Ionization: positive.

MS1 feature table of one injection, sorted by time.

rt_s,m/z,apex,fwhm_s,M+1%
734,831.388,5.0e1,6,-
734,660.221,4.1e1,4,-
735,691.232,7.6e1,5,-
735,454.289,7.1e1,10,-
735,442.204,4.0e1,2,-
736,418.184,4.3e1,6,-
736,719.259,4.1e1,4,-
736,705.247,3.9e1,11,-
736,277.182,3.6e1,6,-
736,659.221,1.1e2,6,-
736,703.266,5.1e1,12,-
736,731.401,5.1e1,13,-
736,672.267,3.8e1,4,-
736,791.436,3.6e1,4,-
737,798.436,6.3e1,9,-
737,658.222,1.4e2,19,-
737,417.687,6.8e1,10,-
737,691.222,6.1e1,8,-
737,597.411,4.1e1,5,-
737,461.313,4.0e1,11,-
737,581.412,3.9e1,23,-
738,441.703,6.0e1,2,-
738,877.391,5.3e1,15,63
738,522.751,4.1e1,4,-
738,277.177,3.9e1,11,-
739,616.412,5.0e1,5,-
739,245.880,4.7e1,60,-
740,879.405,3.8e1,5,-
740,870.386,3.6e1,6,-
740,689.245,8.8e1,3,-
741,627.432,6.8e1,20,-
741,219.989,5.6e1,10,-
741,646.436,5.7e1,7,-
741,616.419,5.6e1,4,-
741,522.245,5.1e1,7,-
741,154.966,4.3e1,19,-
741,789.470,4.1e1,12,-
741,425.191,3.6e1,3,-
742,631.408,6.2e1,6,-
742,279.156,8.1e1,28,-
742,595.397,7.0e1,14,-
742,847.473,6.8e1,18,-
742,655.268,5.7e1,19,-
742,842.523,5.6e1,16,-
742,623.419,4.3e1,4,-
742,443.201,3.5e1,9,-
743,639.270,1.1e2,5,50
743,276.050,7.7e1,6,-
743,597.410,8.2e1,8,43
743,140.993,8.1e1,4,-
743,631.413,7.7e1,29,-
744,638.269,1.2e2,16,-
744,881.412,5.2e1,9,-
744,757.455,5.0e1,3,-
744,685.259,3.5e1,8,-
744,139.987,7.5e1,71,-
745,442.201,9.5e1,22,47
745,671.270,7.5e1,33,-
745,707.235,6.4e1,12,-
745,655.275,5.2e1,22,-
745,536.238,4.6e1,7,68
745,677.238,3.9e1,7,-
745,848.471,3.6e1,12,-
745,276.052,7.4e1,10,-
745,528.233,7.2e1,5,-
745,646.432,4.9e1,6,-
745,656.281,4.1e1,8,-
746,223.986,3.7e1,25,-
746,381.080,3.9e1,20,-
746,140.950,3.6e1,15,-
747,527.239,1.1e2,16,-
747,515.331,5.9e1,12,-
747,642.435,5.8e1,4,-
747,757.446,5.3e1,8,-
747,655.453,3.9e1,15,-
747,111.519,6.7e1,28,-
747,687.268,5.0e1,15,-
748,528.240,6.8e1,21,51
748,629.408,4.6e1,15,-
748,245.882,4.6e1,7,-
748,692.237,3.9e1,5,-
748,142.990,3.9e1,29,-
748,673.229,1.3e2,6,-
748,674.214,7.8e1,4,-
748,673.459,5.2e1,10,-
748,425.187,4.4e1,9,56
749,527.738,5.4e1,15,-
750,416.181,4.3e1,4,-
750,140.988,1.0e2,5,-
750,133.975,5.0e1,16,-
750,703.249,3.8e1,5,-
750,100.958,3.7e1,14,-
751,614.406,8.1e1,3,-
751,597.411,7.6e1,11,-
751,139.985,6.9e1,6,-
751,439.204,3.8e1,18,-
751,417.184,3.7e1,15,-
751,440.199,3.5e1,9,-
751,595.398,6.9e1,6,-
751,640.276,4.9e1,8,-
